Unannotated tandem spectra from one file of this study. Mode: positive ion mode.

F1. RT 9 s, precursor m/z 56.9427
m/z	Int.
55.9347	100
55.9755	1
56.0492	1
56.0692	1
56.9424	24
56.9652	16

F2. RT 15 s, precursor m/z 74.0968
m/z	Int.
40.9899	3
46.0657	88
46.5092	42
49.9869	100
50.0134	4
50.1005	13
50.1834	13
50.9629	37
50.9892	6
55.9329	55
56.9342	45
59.0375	17
74.0967	62

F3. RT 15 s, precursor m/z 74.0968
m/z	Int.
40.0193	18
41.9586	15
44.0498	18
44.1464	4
44.9899	14
46.0647	31
49.9877	100
56.9349	20
57.9333	6
74.0958	29

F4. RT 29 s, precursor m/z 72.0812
m/z	Int.
44.0503	100
55.9345	27
57.0567	32
57.2202	4
72.0826	21

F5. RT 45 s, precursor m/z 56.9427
m/z	Int.
55.9349	100
56.0354	1
56.0507	2
56.9427	28
56.9652	15

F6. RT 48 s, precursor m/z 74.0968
m/z	Int.
40.9876	11
44.0495	17
46.0641	5
46.5096	23
49.9880	100
74.0962	12

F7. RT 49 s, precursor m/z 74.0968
m/z	Int.
40.9875	4
41.0264	4
46.0651	4
46.5089	11
49.9880	100

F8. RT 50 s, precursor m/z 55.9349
m/z	Int.
41.0274	11
49.9873	9
55.9348	100

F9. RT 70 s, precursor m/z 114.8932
m/z	Int.
40.9606	68
44.0498	100
45.0518	5

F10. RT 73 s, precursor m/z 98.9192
m/z	Int.
40.9613	35
55.9812	49
81.9598	100

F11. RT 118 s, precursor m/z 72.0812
m/z	Int.
42.0331	35
44.0489	13
53.0376	8
55.0532	46
56.0481	27
57.0562	100
72.0798	12

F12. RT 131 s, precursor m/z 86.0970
m/z	Int.
41.0313	56
42.0263	15
43.0342	4
44.0422	100
56.0411	59
57.0490	69
58.0564	7
69.0606	7
70.0559	7

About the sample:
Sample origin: Homo sapiens
Acquired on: 6545 Q-TOF LC/MS
Dose: 20 uL injection
Project: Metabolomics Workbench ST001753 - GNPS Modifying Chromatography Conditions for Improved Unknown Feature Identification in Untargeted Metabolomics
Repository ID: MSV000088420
